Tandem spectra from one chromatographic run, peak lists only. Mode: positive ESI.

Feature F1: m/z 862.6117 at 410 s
# major (50-100%)
255.2303, 862.6119
# moderate (10-50%)
256.2332
# minor (0-10%)
133.0845, 89.0578, 177.1092, 845.5872

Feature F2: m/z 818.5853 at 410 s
# major (50-100%)
255.2305, 818.5850
# moderate (10-50%)
256.2340
# minor (0-10%)
133.0845, 89.0577, 801.5596, 177.1099

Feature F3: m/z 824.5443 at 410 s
# major (50-100%)
824.5446
# minor (0-10%)
255.2305, 820.5884, 595.3291, 256.2340

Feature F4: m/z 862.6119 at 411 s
# major (50-100%)
255.2303
# moderate (10-50%)
862.6118, 256.2327
# minor (0-10%)
133.0837, 89.0583, 177.1105, 257.2339, 639.3525, 845.5815

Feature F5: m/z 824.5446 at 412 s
# major (50-100%)
824.5438
# minor (0-10%)
255.2311, 820.5905, 256.2346, 595.3303, 821.5934

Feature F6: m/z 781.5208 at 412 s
# major (50-100%)
779.5147
# moderate (10-50%)
781.5207

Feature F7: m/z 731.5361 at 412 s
# major (50-100%)
255.2304
# moderate (10-50%)
256.2336, 731.5356
# minor (0-10%)
713.5057, 133.0838, 89.0579, 507.2769, 177.1093

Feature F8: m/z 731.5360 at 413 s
# major (50-100%)
255.2301
# moderate (10-50%)
731.5357, 256.2338, 713.5048
# minor (0-10%)
133.0841, 89.0583, 714.5071, 177.1105, 507.2773

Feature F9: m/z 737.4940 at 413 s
# major (50-100%)
735.4879
# moderate (10-50%)
737.4943

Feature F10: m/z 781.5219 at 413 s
# major (50-100%)
779.5142
# moderate (10-50%)
781.5214

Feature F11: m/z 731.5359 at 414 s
# major (50-100%)
255.2302
# moderate (10-50%)
731.5360, 256.2335
# minor (0-10%)
713.5059, 133.0841, 89.0580, 714.5094, 177.1107, 507.2759

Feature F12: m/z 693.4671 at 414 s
# major (50-100%)
691.4611
# moderate (10-50%)
693.4670

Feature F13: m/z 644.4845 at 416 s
# major (50-100%)
255.2299
# moderate (10-50%)
642.4789, 256.2337, 625.4517
# minor (0-10%)
626.4556, 89.0579, 133.0842, 644.4856, 419.2246

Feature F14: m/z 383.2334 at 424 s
# major (50-100%)
383.2363
# minor (0-10%)
381.3366, 381.1897, 381.2597, 206.0840, 133.0591, 291.2193, 179.1405, 358.8106, 221.1520, 338.3376, 364.9822, 165.0963, 179.1693

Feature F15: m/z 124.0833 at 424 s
# major (50-100%)
124.0845
# minor (0-10%)
83.0584, 80.0472, 97.0081

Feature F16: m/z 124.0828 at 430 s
# major (50-100%)
124.0850
# minor (0-10%)
83.0578, 79.0547

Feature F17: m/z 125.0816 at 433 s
# major (50-100%)
124.0850
# moderate (10-50%)
125.0742
# minor (0-10%)
124.0401

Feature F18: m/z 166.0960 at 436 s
# major (50-100%)
166.0960, 124.0838
# minor (0-10%)
122.0579, 125.0850, 103.0382, 148.0716, 142.9648, 108.9991

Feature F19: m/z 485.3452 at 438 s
# major (50-100%)
485.3469
# moderate (10-50%)
483.3358
# minor (0-10%)
166.0886, 194.1600, 482.3846, 200.1288, 124.0754, 481.2451, 141.0875, 102.0663, 311.3038, 93.0663, 171.9751, 264.2243, 265.2493, 357.3137, 483.3871, 189.1564, 228.2008, 264.9630, 454.2427, 451.3059, 162.9049, 305.2451

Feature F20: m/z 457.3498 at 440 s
# major (50-100%)
457.3467
# moderate (10-50%)
307.2607
# minor (0-10%)
455.3201, 135.0800, 308.1017, 308.2527, 283.2545, 89.0607, 203.2415, 81.0665, 407.4188, 195.9386, 177.1140, 209.1547, 258.1930, 228.0607, 314.2307, 308.6828, 309.2111, 455.2731, 283.1446, 349.3211, 352.2106

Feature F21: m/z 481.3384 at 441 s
# major (50-100%)
283.2611
# moderate (10-50%)
133.0834, 89.0587, 479.3384, 177.1085, 284.2627
# minor (0-10%)
155.0970, 171.1367, 221.1371, 175.0927, 131.0729, 285.2654, 95.0872

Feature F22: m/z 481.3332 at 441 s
# major (50-100%)
283.2615
# moderate (10-50%)
284.2653, 133.0843, 89.0580, 177.1102
# minor (0-10%)
155.0956, 221.1403, 265.1617, 479.3381, 239.2359, 178.1131, 131.0671

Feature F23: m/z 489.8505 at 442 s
# major (50-100%)
283.2608
# moderate (10-50%)
284.2636
# minor (0-10%)
89.0580, 487.3242, 133.0836, 488.3047, 210.1124, 95.0844, 166.0892, 188.1001, 221.1392, 240.2421, 333.1851, 83.0831, 97.0976, 239.2350, 222.1351, 285.2755

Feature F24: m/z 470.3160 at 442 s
# major (50-100%)
283.2615
# moderate (10-50%)
284.2664, 89.0590
# minor (0-10%)
470.3138, 95.0817, 188.1039, 99.1155, 133.0841, 239.2384, 467.5392, 351.2035, 177.1066, 221.1372, 240.2434, 111.1166, 232.1236, 85.0990, 81.0692

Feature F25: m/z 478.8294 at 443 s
# major (50-100%)
283.2617
# moderate (10-50%)
284.2639, 177.1092, 133.0847
# minor (0-10%)
239.2355, 89.0595, 470.8228, 155.0990, 166.0867, 351.1957, 285.2720, 95.0857, 171.1373

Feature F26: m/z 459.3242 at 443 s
# major (50-100%)
283.2621
# moderate (10-50%)
133.0842, 89.0574, 284.2645, 177.1106
# minor (0-10%)
239.2373, 83.0838, 171.1397, 155.0969, 87.0415, 124.0783, 134.0835, 199.1245, 123.1152, 221.1335

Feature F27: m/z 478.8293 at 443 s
# major (50-100%)
283.2616
# moderate (10-50%)
284.2666, 133.0832, 89.0585, 177.1130
# minor (0-10%)
239.2345, 210.1184, 166.0893, 221.1384, 232.1351, 85.1001, 470.3084, 95.0831, 471.3286, 285.2665, 83.0835, 227.1998, 276.1484, 430.1255, 437.2337, 124.0801, 144.0772, 148.0631, 473.9762

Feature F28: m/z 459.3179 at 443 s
# major (50-100%)
283.2604
# moderate (10-50%)
89.0578, 133.0834, 284.2697
# minor (0-10%)
177.1054, 87.0439, 221.1386, 285.2661, 155.0951, 171.1338, 265.1628, 83.0836, 80.0536, 240.2394, 123.1146, 457.3337

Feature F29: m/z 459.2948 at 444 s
# major (50-100%)
459.2930, 283.2616
# moderate (10-50%)
284.2644, 133.0849
# minor (0-10%)
89.0580, 177.1090, 239.2352, 457.3396, 285.2692, 95.0837, 87.0407, 80.0540, 456.7775, 310.3167, 178.1162, 83.0822, 457.2802, 448.8211, 155.1034, 196.0816, 101.0370, 327.2877

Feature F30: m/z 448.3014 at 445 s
# major (50-100%)
283.2608
# minor (0-10%)
284.2605, 98.9810, 255.2276, 154.8736, 123.1161, 307.2271, 133.0824, 107.0747, 281.1494, 309.1357, 301.0865, 90.0612, 183.1732, 184.1777, 165.0835, 103.0539, 137.1317, 239.2337, 272.2109, 93.0677, 168.0337, 359.6790, 109.0984, 188.1013, 352.7492, 355.9782, 83.0828

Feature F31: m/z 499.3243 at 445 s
# major (50-100%)
499.3218
# minor (0-10%)
497.3391, 255.2362, 279.2679, 143.1068, 283.2594, 496.3238, 262.1895, 144.0653, 227.1968, 439.7444, 163.1431, 95.0833, 299.2635, 135.1140, 141.0564, 261.2541, 381.2916, 135.0798, 145.0986, 318.1878, 321.2708, 425.3289, 357.2790, 227.1511

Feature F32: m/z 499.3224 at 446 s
# major (50-100%)
499.3244
# minor (0-10%)
497.3514, 497.3140, 109.0984, 137.0563, 496.3074, 195.1043, 459.2635, 98.9853, 327.2701, 244.1092, 177.1086, 255.2291, 312.7538, 102.0685, 145.0782, 283.2676, 309.2708, 189.1603, 261.2643, 418.2496, 496.4376, 381.2945

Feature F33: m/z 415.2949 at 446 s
# major (50-100%)
283.2625
# moderate (10-50%)
89.0572, 177.1119, 284.2618, 133.0801, 221.1369, 124.1206
# minor (0-10%)
146.0963, 219.1011, 327.1907, 83.0867, 312.3085, 285.2726, 134.0848, 196.0828, 87.0422, 131.0686, 239.2394, 275.1017, 370.1531, 397.2369, 95.0833, 97.0984, 150.0554, 284.9009, 380.4644, 356.2352, 413.3200

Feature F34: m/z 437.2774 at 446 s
# major (50-100%)
437.2827, 98.9826
# moderate (10-50%)
283.2584, 171.1378, 434.7764, 89.0590, 133.0844, 199.1717, 239.2354, 317.2620, 98.1050
# minor (0-10%)
146.0898, 117.0672, 435.3049, 433.0344, 318.2004, 102.0627, 116.9910, 177.0978, 211.2045, 218.0983, 317.2300, 265.1721, 284.2749, 283.1693, 434.3742, 162.9878, 435.2724

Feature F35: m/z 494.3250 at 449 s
# major (50-100%)
283.2643, 284.2672
# moderate (10-50%)
494.3180, 309.2789, 177.1114, 98.9810, 133.0812
# minor (0-10%)
285.2865, 84.0763, 455.3695, 221.1408, 377.7167, 103.0385, 219.1228, 266.2517, 361.7122, 437.6735, 457.0126, 121.0986, 473.3725, 87.0419, 256.2368, 282.0103, 282.3078, 310.2821, 359.2955, 452.9878, 258.9465

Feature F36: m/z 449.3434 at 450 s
# major (50-100%)
283.2616
# moderate (10-50%)
284.2638, 309.2770
# minor (0-10%)
447.2835, 98.9818, 183.1677, 255.2309, 382.1866, 267.2566, 133.0811, 88.0374, 103.0391, 247.2335, 125.1314, 143.9904, 301.2661, 189.0937, 241.0835, 103.0778, 210.1071, 389.3263, 135.1600, 111.1156, 113.0931

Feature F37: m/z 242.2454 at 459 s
# major (50-100%)
242.2468
# moderate (10-50%)
85.0979, 153.1207, 205.0107
# minor (0-10%)
95.0479, 144.0502, 181.0631

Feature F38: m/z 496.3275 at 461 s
# major (50-100%)
496.3331
# moderate (10-50%)
494.5624, 98.9825, 210.1113, 133.0817, 221.1380
# minor (0-10%)
477.3694, 329.7985, 177.1128, 465.2766, 493.5674, 139.1432, 166.0892, 102.0663, 113.0525, 373.2178, 144.0753, 233.1070, 283.2585, 436.3188, 311.2876, 440.3140, 485.8304, 494.7401, 315.2814, 357.3433, 480.3471, 121.0115

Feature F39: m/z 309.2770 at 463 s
# major (50-100%)
309.2758
# moderate (10-50%)
123.1152
# minor (0-10%)
161.0595, 173.1314, 270.2788, 105.0689, 83.0850, 96.0870, 109.0962, 116.9934, 81.0666, 149.1309, 101.0489, 184.0509, 266.1257

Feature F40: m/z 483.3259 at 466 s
# major (50-100%)
483.3284, 481.3458
# minor (0-10%)
481.2670, 451.9041, 236.1087, 400.1223, 430.1757, 480.5074, 95.9489, 212.0511, 480.5412, 480.3567, 175.1250, 271.1138, 343.2783, 405.3390, 189.1093, 344.2711, 383.3396

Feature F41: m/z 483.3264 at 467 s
# major (50-100%)
481.3484, 483.3284
# minor (0-10%)
117.0906, 176.1078, 426.4168, 480.7532, 481.2310, 479.3424, 405.7383, 179.1700, 228.1716, 253.0988, 481.5512, 313.2760, 228.1031, 264.1631, 379.2618, 233.9040, 372.0021, 445.7837, 456.2173, 265.0485

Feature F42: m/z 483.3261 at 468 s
# major (50-100%)
481.3481, 483.3288
# minor (0-10%)
98.9807, 351.1969, 175.0929, 133.0889, 481.5544, 81.0662, 177.1099, 283.2688, 456.1982, 384.8787, 393.2139, 158.9748, 95.0846, 403.2187, 481.2122, 258.2317, 382.9822, 410.6964, 464.2729, 478.1925, 182.1505, 439.0799, 266.9171, 422.8257, 98.0714, 199.1583

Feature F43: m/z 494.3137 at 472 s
# major (50-100%)
494.3148
# moderate (10-50%)
311.2928, 297.2762
# minor (0-10%)
89.0585, 171.1352, 312.2908, 199.1680, 102.0663, 224.0958, 468.0387, 227.2008, 127.1113, 135.1002, 313.3028, 333.6908, 441.3336, 298.2885, 491.3625, 133.0896, 130.0842, 428.8335, 268.1674, 373.3101, 452.4794, 415.2464, 492.5002, 479.2735, 299.2628

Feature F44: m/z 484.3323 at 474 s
# major (50-100%)
311.2905, 312.2956
# moderate (10-50%)
166.0866, 173.1567, 188.1000
# minor (0-10%)
312.2551, 481.3027, 133.0822, 95.0868, 298.1710, 97.1022, 166.0647, 113.1284, 283.2607, 99.1160, 481.3429, 175.1001, 189.1008, 415.2480, 125.1286, 206.1361, 219.1277, 482.4205, 123.0790, 109.1016, 340.2102, 184.1604, 370.2607

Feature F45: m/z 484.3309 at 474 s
# major (50-100%)
311.2931
# moderate (10-50%)
312.2950
# minor (0-10%)
133.0802, 188.1051, 85.0994, 377.2141, 166.0889, 95.0835, 81.0671, 173.1499, 111.1174, 313.2954, 83.0833, 89.0568, 109.0996, 267.2687, 123.1141, 232.1645, 343.7397, 439.8481, 177.1138, 113.0597, 199.1265, 310.7523, 124.0754, 155.1734

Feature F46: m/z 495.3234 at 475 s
# major (50-100%)
495.3228, 311.2930
# moderate (10-50%)
133.0831, 312.2954
# minor (0-10%)
89.0584, 177.1099, 221.1368, 484.3277, 155.0992, 178.1164, 87.0440, 124.0790, 265.1581

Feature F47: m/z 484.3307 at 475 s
# major (50-100%)
311.2922
# moderate (10-50%)
312.2993
# minor (0-10%)
133.0849, 89.0583, 177.1109, 267.2663, 188.1011, 166.0876, 210.1164, 441.2844, 111.1125, 313.2955

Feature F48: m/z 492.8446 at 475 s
# major (50-100%)
311.2931
# moderate (10-50%)
312.2976, 133.0833
# minor (0-10%)
89.0582, 87.0424, 177.1083, 216.2632, 484.3409, 249.2573, 223.1520, 146.0922, 365.2688, 169.0561, 210.1091, 229.0410, 243.1490, 313.3006, 177.0882, 477.3791

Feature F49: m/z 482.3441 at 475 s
# major (50-100%)
311.2923
# moderate (10-50%)
312.2975, 133.0836
# minor (0-10%)
166.0882, 97.1005, 267.2664, 333.1909, 89.0605, 87.0392, 463.3869, 85.0981, 210.1141, 249.2560, 351.2054, 167.0938, 222.1482, 421.2355, 137.1366, 177.1097, 232.1310, 480.3009, 377.2155, 425.2857, 83.0847, 151.0942, 95.0742, 271.2695, 168.0251

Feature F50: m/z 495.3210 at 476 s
# major (50-100%)
495.3205
# moderate (10-50%)
311.2939
# minor (0-10%)
312.3016, 133.0833, 134.0876, 98.9772, 89.0592, 313.2818, 265.9445, 116.9895, 484.3380, 161.0642, 177.1091, 87.0403, 200.1276, 393.1651, 80.0526, 178.1122, 232.1224, 83.0836, 95.0826, 188.1007, 459.2654, 492.3087, 267.2553, 137.1265, 199.1270, 255.1577

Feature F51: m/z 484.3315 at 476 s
# major (50-100%)
311.2924
# moderate (10-50%)
312.2924, 109.0978, 133.0832
# minor (0-10%)
166.0848, 89.0602, 267.2806, 115.1054, 250.2558, 229.1445, 355.3250, 219.1005, 271.1917, 201.1590, 232.1303, 149.0898, 481.2607, 118.9689, 261.1270, 111.1147, 125.1317, 482.3492, 171.0620, 179.9760, 214.1592, 439.3314, 178.1090, 188.0994

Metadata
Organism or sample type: Homo sapiens
MS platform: maXis impact HD
Study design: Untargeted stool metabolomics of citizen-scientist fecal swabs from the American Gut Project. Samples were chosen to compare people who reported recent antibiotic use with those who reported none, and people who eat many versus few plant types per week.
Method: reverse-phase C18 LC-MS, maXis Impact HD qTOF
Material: stool (fecal swab)
Extract: 90% ethanol-water
Title: American Gut Phase 1 - Metabolomics
MassIVE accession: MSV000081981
